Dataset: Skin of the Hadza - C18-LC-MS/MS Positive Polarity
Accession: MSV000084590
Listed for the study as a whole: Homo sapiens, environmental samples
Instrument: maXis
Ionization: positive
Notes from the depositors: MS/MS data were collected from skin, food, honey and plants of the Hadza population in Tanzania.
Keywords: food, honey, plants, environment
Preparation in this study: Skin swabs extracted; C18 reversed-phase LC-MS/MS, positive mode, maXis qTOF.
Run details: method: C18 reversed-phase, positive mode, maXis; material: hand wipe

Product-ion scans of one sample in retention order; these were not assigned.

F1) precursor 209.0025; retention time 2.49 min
strong (>30%): 84.9605 185.9899 125.9845 170.1191 150.0743 137.0565 166.1055 167.0027 97.9933 186.1261 170.0076 167.9762 196.1248 107.0541 186.9924 156.9940 125.0334 198.1122 173.0986 203.0595 147.0019 168.8379
medium (5-30%): 168.9697 167.0472 187.9942

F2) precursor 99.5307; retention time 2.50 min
strong (>30%): 97.0322 88.0232 79.0162 77.9952
medium (5-30%): 97.9892 86.9993

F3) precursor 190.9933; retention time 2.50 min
strong (>30%): 167.9768
medium (5-30%): 149.9635 105.9842 143.9919 190.9941 162.0433 144.9611 166.9816 133.9827 121.9951 119.0499 149.9864 168.9783 163.1131 122.9676 125.9598 130.0865 107.9672 121.9709 105.9644 150.0936 159.8314 127.9468 151.9701 116.9643 151.9333 105.0047 126.9524

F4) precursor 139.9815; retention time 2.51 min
strong (>30%): 139.9835 113.9649 80.0168 117.0160
medium (5-30%): 122.0170 82.0273 116.9654 109.0358 126.9569 117.9642 111.1155
weak (<5%): 122.8817

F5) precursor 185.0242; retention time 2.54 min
strong (>30%): 162.0054 156.9762 143.9940 142.0162 163.1163 116.9708 143.1438 157.9967 135.9853 181.0105 137.0935 111.0442 124.0525 98.9777 104.0696 160.9894 146.1687 101.9528 119.9766 172.0953 145.1072 127.1160 183.0438
medium (5-30%): 167.0598 161.9674

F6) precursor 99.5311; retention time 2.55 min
strong (>30%): 99.5344 88.5193
medium (5-30%): 95.8247 96.5579

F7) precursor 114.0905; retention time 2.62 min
strong (>30%): 114.0914
medium (5-30%): 84.0448

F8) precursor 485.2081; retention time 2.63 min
strong (>30%): 254.0994 172.0964
medium (5-30%): 304.8026 180.0009 153.0504 266.1306 338.1137 458.7410 290.0699 255.0987 295.0689 146.8932 173.0800 311.9107 447.5469 251.9215 194.0805 234.9894 448.8644 249.0800 459.1712 306.9898 369.8372 396.1514 340.0981 405.9138 290.7102 401.2367

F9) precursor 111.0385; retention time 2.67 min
strong (>30%): 88.0204 79.0204 97.0308 102.0351 99.0132 101.0814

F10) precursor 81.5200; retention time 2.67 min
strong (>30%): 79.0205 79.5178

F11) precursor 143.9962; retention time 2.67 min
strong (>30%): 84.9577 124.0214 84.8761 85.9473 135.0063 120.0223 116.0030 126.9456 132.0473 101.0234 99.0409
medium (5-30%): 102.9671 101.9528 116.8998 141.9806 131.9651 125.9887

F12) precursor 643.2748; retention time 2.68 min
strong (>30%): 643.2742 571.2655 502.2898 510.2390 476.6697 485.7105 570.9661 535.5235 592.5009 469.1941 224.0740 320.9179 343.1553 605.1748 319.9250 598.1232 387.2388 508.0587 229.0025 255.0488 441.1846 397.1727 579.6931 335.1005 620.5655 626.2444 441.1554 559.5085

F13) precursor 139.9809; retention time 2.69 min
strong (>30%): 139.9818 116.9656 82.0409 82.0257 98.9567 121.9907 95.0845 97.9931
medium (5-30%): 114.0902 137.9855 113.9606 121.9687 109.0732

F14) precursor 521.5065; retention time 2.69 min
strong (>30%): 331.2141 246.9196 157.1307 307.9729 338.8379 474.4414 510.4908 262.0756 497.1788 379.1827 498.4922 507.5098 96.0173 296.8817 507.9962 436.8691 496.4875 319.1290 338.0990 451.1544 443.9370 301.1412 425.2208 277.9183 497.9017 433.9402 454.9631
medium (5-30%): 326.8576

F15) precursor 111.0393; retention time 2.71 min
strong (>30%): 97.0286 87.0056 88.0219
medium (5-30%): 104.0291 101.9790 89.0212

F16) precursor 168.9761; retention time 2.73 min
strong (>30%): 126.9459 157.0685 139.9779 143.9467 149.9657 167.0342 154.0532 84.9604 144.9613 82.9402 125.9844 80.9390 145.9742 168.9769 127.0847 145.9574 98.9540
medium (5-30%): 145.0388

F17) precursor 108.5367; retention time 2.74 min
strong (>30%): 79.0188 106.0300 97.9893

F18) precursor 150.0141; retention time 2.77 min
strong (>30%): 148.0089 141.9668 140.0286 105.9586 131.9975 81.0680
medium (5-30%): 141.0256

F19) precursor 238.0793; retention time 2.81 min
strong (>30%): 238.0789
medium (5-30%): 127.0348 201.0108 95.0828 133.0870 204.9310 163.0703 221.0759 169.0551 232.0459 129.0379 142.0497 130.9966 169.2051 210.1437 219.9599 197.9697 221.1498 154.1670 190.9967
weak (<5%): 132.1597 206.7794

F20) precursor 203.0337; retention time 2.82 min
strong (>30%): 97.9914 101.9485 143.9949 172.0984 185.1186 162.0083 148.0960 161.0910 116.9947 180.0172 189.9704 197.0094 192.0009 84.9606 120.0335 168.0613 84.9166 187.0496 158.9883
medium (5-30%): 186.0151 178.9838 98.9878 144.0305 192.0533
weak (<5%): 120.9414

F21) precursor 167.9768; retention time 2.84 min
strong (>30%): 167.9762 126.9493 84.9605 144.9588
medium (5-30%): 149.9774 156.0263 146.0271 125.9866 151.0354 105.9602 102.9672 162.0055 143.9968 149.9525 141.9784 139.9790 139.0654 116.9645 140.0966

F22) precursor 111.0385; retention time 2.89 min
strong (>30%): 99.0111 88.0243 87.0051 79.0065 96.9021
medium (5-30%): 100.1384

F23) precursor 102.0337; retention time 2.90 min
strong (>30%): 88.0225 79.0164 97.0305
medium (5-30%): 100.0311 102.0314 84.9575 88.0039 79.0772 81.9871 91.0380

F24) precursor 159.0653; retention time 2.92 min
strong (>30%): 159.0618 149.0629 141.0916 147.0236 143.0799 121.9690 131.9745 116.9947 110.0077 141.9750

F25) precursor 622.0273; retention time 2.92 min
strong (>30%): 622.0234 515.6166 273.9294 539.0134 225.9236 512.2498
medium (5-30%): 399.8170 252.9328 432.7657 270.9329 243.9425 539.9996 558.0107 471.1569 484.8577 345.2143 351.9627 258.9090 522.8653 254.9243 373.9634 560.8134 322.8949 574.1884 619.3146 331.9570 443.8541 453.9426

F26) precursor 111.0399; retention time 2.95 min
strong (>30%): 79.0188 88.0216 97.0292 88.0019 106.0293 109.0298 99.0056 87.0923 87.0014 87.0181 87.0570 87.0329

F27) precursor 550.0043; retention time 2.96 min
strong (>30%): 526.9969 509.9958 115.9690 441.0438 538.5059 508.0063 378.9745 320.1641 442.8704 350.9042 531.5113 470.9876 186.1126 510.4964 420.9972 118.0011 377.9650 332.1563 229.9216 371.6563 452.9774 500.0701 330.1230 387.8034 312.9973 334.0722 528.0060 351.6905

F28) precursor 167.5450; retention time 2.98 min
strong (>30%): 125.9868 126.9506 84.9590 125.1092 143.9957
medium (5-30%): 105.9811 159.0611 140.9808 125.0759 162.0109 126.9820 116.9669 150.0405 136.0669 135.9603 115.9691 156.0664 120.9743
weak (<5%): 133.9785 148.9635

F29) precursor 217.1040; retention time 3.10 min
strong (>30%): 194.9485 217.1067 137.1336 180.0282 158.0836 191.0354 199.1662
medium (5-30%): 158.0598 177.9853 125.0982 205.0223 173.0022 199.1325 193.9455

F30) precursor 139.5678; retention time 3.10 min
strong (>30%): 116.9906 129.0109 116.9648 98.9782 82.0268 118.9990 97.0628

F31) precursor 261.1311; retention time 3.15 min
strong (>30%): 261.1315
medium (5-30%): 238.0322 227.1685 143.9970 161.9880 221.0480 113.0607 225.8668 151.0771 163.0068 235.9661 85.0669 203.9899 238.0536 180.0145 221.0078 242.9436 225.1443 158.9933 190.1156

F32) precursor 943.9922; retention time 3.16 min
strong (>30%): 943.9921 562.5808 849.8491 87.0422 817.4401 451.4894 634.0472
medium (5-30%): 381.9375 734.2686 585.8818 407.8439 920.0878 664.8609 748.8867 840.3990 870.7194 241.0760 890.2642 424.8941 664.2357 510.9011 671.2433 382.7851 758.6519 679.9197 817.7357 636.9090 785.5329

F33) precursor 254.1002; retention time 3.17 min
strong (>30%): 254.0978 172.0969 239.1436 219.2117 133.0842 186.9219 95.0847 112.0777 206.9168 219.1204 102.0897 186.1074 210.1352 183.1761
medium (5-30%): 229.9942 177.1162 145.9697 213.0155 210.0430 212.9561 90.8712 191.8716 135.0553 212.9894 172.8583 175.9038
weak (<5%): 108.0502 200.1015

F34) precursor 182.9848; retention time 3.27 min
strong (>30%): 159.9702 141.9563 97.9704 141.9863 162.0031 113.9606 142.9678 118.9685 163.0524
medium (5-30%): 101.9470 164.9978 160.9745 114.9627 125.9890 146.9778 161.9803 165.0898 140.9617 131.9768 125.0601

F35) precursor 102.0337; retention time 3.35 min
strong (>30%): 88.0238 97.0291
medium (5-30%): 79.0179

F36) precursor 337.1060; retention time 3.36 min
strong (>30%): 337.1017 165.0108 315.9944
medium (5-30%): 198.9585 187.1014 259.9243 226.0553 270.0540 89.0627 156.9493 297.1292 123.1157 311.1501 261.9670 294.1688 283.1238 125.0914 319.1797 319.2827 304.1721

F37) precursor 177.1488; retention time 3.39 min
strong (>30%): 101.0957 153.0336 101.9523 132.0020 104.0536 107.9985 150.0112 138.0663 115.9776 164.9903 116.9646 84.9624 102.1017
medium (5-30%): 136.0715 117.9515 159.9751 155.9918 143.9541 133.9899 159.9927

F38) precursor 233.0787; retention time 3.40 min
strong (>30%): 172.0957 173.0994 86.0656 211.1277 201.1067 87.0422 99.9850 86.0969 193.0106 144.9889 208.9580 190.1103 192.9443 215.9680
medium (5-30%): 157.0963 199.1379 145.0128 82.1024 217.0065 176.9997 207.9562 162.9993 181.8546 169.9974
weak (<5%): 230.8694

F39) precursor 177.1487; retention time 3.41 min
strong (>30%): 101.0953 101.1157 149.9868 161.0178 165.9877 165.0592 173.9866 111.0780 131.9723 158.0046 161.0531 162.0083 117.0937 140.9854 135.9648 159.1350 160.0731 164.8958 155.0619
medium (5-30%): 152.9352 102.1017

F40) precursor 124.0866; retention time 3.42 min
strong (>30%): 124.0867 111.9977 100.0330 112.0293
medium (5-30%): 88.0277 93.0216 116.0418 84.9569

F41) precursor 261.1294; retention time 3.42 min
strong (>30%): 261.1330 101.0597 200.1267 143.9977 102.0876 220.0660 223.0817 179.9906 225.1413 141.0515 209.0327 220.9931 202.9435 144.0137 87.0478 189.1711 219.0026 201.1292 162.0108 215.8803 219.9657 248.0399 233.1102 239.0363
medium (5-30%): 126.9796 186.1100 155.0768 180.0173

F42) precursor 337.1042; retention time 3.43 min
strong (>30%): 285.0840 208.8085 237.8911 291.8918 251.1117 133.0846 278.0814 257.9918 276.0825 331.2149 325.9963 110.9754 318.8564 335.1670 290.2331 260.8739 263.9302 167.1141
medium (5-30%): 299.9081 209.0442 238.0813 183.9815 219.1438

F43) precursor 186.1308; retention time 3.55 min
strong (>30%): 163.1144 186.1310 181.1269
medium (5-30%): 143.9967 171.1399 179.9266 167.0628 143.9708 101.0617 141.9573 161.1112 171.9993 177.0156 174.0575 146.0249 90.0410 127.0917 75.0269 164.1118 153.0901 146.9345 144.9913 143.0943 89.0383 116.9735 153.9573 182.1308 145.1041

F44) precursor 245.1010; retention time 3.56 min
strong (>30%): 186.1069 195.0100 204.9315 132.9631 204.1121 222.9402 212.1776 245.1022 205.1331 157.0539 188.0407 226.1598 194.9433 172.0945 203.0228
medium (5-30%): 222.9719

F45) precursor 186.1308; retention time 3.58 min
strong (>30%): 186.1307 163.1185 181.1270 145.1051 144.0042 140.9735 162.0085 145.9023 127.0939 146.1041 128.1000 137.0216 165.0541 90.0485 152.1125 145.9312
medium (5-30%): 115.0523 103.0561 125.9890 179.9745 93.0350 99.0590 158.9932 172.9862 101.0597 144.9888 135.0806 133.0364

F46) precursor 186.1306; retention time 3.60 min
strong (>30%): 163.1147 186.1299 127.0922 164.1216 162.0109 181.1261
medium (5-30%): 165.0054 89.0419 146.1112 116.9473 79.0240 118.9662 128.0909 99.0630 139.0795 145.1032 147.9385 169.0652 84.0795 75.0250 141.0159 122.9545 169.1247 125.9844 144.0006 129.0919 167.0959 175.1422

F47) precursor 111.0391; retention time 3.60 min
strong (>30%): 88.0218 97.0300 87.0027 96.0131 99.0145 107.0253 88.0018 100.0110
medium (5-30%): 97.1350 100.8937

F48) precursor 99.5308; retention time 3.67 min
strong (>30%): 88.0243 97.0323 97.0077
medium (5-30%): 88.0690

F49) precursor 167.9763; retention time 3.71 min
strong (>30%): 167.9767 84.9578 143.9992 121.9688 149.9754 139.0513 107.0479 164.9849 128.9879 105.9747 136.9470 79.0187 125.0800 144.9580 116.9687 126.9525 152.9546 125.9869 139.9836 162.0105
medium (5-30%): 158.0843 125.0577 127.9783
weak (<5%): 145.0245

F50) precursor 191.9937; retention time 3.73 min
strong (>30%): 167.9747 139.9838 98.9560 168.9821 160.0301
medium (5-30%): 149.9661 126.9548 129.0489 169.9778 157.0337 146.0823 151.9579 129.0196 110.9354 153.0210 123.9618 171.0694 176.9809 97.9912 105.9665 163.1158 109.0733 150.9889

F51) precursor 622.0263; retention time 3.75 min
strong (>30%): 622.0240 324.2175
medium (5-30%): 415.9674 533.1845 430.8932 477.5516 254.1036 331.9571 441.1264 549.6998 100.9855 287.9405 477.9948 204.9789 482.7970 541.0104 320.8825 113.0837 353.1305 392.9998 246.9165 387.0161 233.1096 440.7841 469.9656 497.8929 429.9981 476.0061
